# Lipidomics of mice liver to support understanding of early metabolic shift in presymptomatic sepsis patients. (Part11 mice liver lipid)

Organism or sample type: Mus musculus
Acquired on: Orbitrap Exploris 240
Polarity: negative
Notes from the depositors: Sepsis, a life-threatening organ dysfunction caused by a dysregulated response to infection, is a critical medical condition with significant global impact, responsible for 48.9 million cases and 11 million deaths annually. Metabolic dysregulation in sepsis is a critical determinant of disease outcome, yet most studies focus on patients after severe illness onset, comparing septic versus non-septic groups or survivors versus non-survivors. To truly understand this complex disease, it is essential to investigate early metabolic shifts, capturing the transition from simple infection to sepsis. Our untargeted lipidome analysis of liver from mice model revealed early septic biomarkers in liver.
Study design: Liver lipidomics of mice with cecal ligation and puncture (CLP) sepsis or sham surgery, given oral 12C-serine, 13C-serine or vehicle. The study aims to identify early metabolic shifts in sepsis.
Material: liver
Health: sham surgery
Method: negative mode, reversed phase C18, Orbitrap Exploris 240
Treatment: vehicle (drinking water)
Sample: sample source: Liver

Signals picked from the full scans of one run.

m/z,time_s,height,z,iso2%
723.593,837,2.1e5,1,-
975.631,837,1.5e5,1,-
1043.620,837,1.5e5,1,-
1360.297,837,1.4e5,-,-
521.082,837,1.4e5,-,-
971.621,837,1.3e5,-,-
1359.300,837,9.3e4,-,-
1351.175,837,1.6e5,1,57
903.633,837,1.3e5,1,-
1162.165,837,9.0e4,-,-
1159.168,838,3.6e5,-,-
1203.177,838,1.9e5,-,-
288.936,838,1.8e5,-,-
1194.161,839,3.0e5,1,74
1204.178,839,2.6e5,1,56
1279.100,839,1.8e5,1,51
1192.163,839,1.8e5,1,-
1202.197,839,1.4e5,-,-
1277.101,839,1.4e5,-,-
232.915,840,1.4e5,-,-
1158.169,841,3.5e5,-,-
461.116,841,3.4e5,1,19
1160.167,841,2.1e5,1,-
219.845,841,9.5e4,-,-
1086.129,842,4.9e5,1,64
1085.128,842,4.4e5,-,-
1094.220,842,2.9e5,1,41
1157.168,842,2.8e5,-,-
1125.208,842,1.8e5,1,102
1120.241,842,1.4e5,1,26
507.122,842,1.4e5,1,30
640.588,842,8.5e4,-,-
1169.238,843,4.1e5,1,105
1091.222,843,3.2e5,1,-
637.589,843,1.3e5,1,-
744.140,843,5.4e5,-,-
1114.228,843,1.3e5,-,-
789.145,843,1.1e5,-,-
747.136,843,9.8e4,1,-
607.328,844,1.2e5,-,-
1206.263,844,9.8e4,1,-
790.145,844,9.6e4,1,43
720.371,844,1.9e5,1,-
710.630,845,1.9e5,1,-
700.602,845,1.1e5,1,51
691.581,846,4.4e5,1,15
746.591,846,4.1e5,1,-
792.582,846,1.7e5,1,-
1368.157,846,8.4e4,-,-
1118.211,846,4.2e5,1,34
756.592,846,9.6e4,1,-
1185.176,846,8.9e4,1,74
642.560,847,4.2e5,1,46
1153.188,847,1.9e5,1,-
665.566,847,1.8e5,1,-
1229.205,847,1.4e5,1,-
1151.191,847,1.4e5,1,-
1232.203,847,1.0e5,1,-
1098.203,847,1.0e5,-,-
1370.166,847,8.3e4,-,-
720.575,848,2.0e5,1,-
1139.242,848,1.9e5,1,96
842.672,848,2.6e5,1,16
832.645,848,1.0e5,1,50
1087.128,849,3.3e5,1,-
1085.128,849,3.3e5,-,-
1205.261,850,2.5e5,1,-
1243.239,850,1.1e5,1,65
1402.184,852,4.0e5,1,83
743.139,852,2.6e5,-,-
1425.189,852,1.3e5,1,-
1461.194,852,8.7e4,1,103
1412.214,852,4.6e5,1,60
668.575,852,4.5e5,-,-
224.027,852,4.1e5,-,-
1336.304,852,3.8e5,1,-
225.025,852,3.4e5,-,-
1347.323,852,3.4e5,1,110
203.087,852,3.1e5,-,-
849.662,852,2.8e5,1,61
387.097,852,2.6e5,-,-
1334.304,852,2.6e5,1,-
1057.634,852,2.3e5,1,-
240.059,852,2.3e5,-,-
241.056,852,2.2e5,-,-
989.649,852,2.0e5,1,-
201.071,852,2.0e5,-,-
1435.312,852,1.9e5,1,99
203.074,852,1.7e5,-,-
1125.623,852,1.7e5,1,-
1441.279,852,1.4e5,1,-
388.097,852,1.4e5,-,-
1267.229,852,1.3e5,1,-
1189.241,852,1.2e5,1,-
967.194,852,1.1e5,-,-
1193.609,852,1.1e5,-,-
1011.640,852,1.1e5,1,-
1433.320,852,1.0e5,1,-
1261.597,852,1.0e5,-,-
746.137,852,9.6e4,-,-
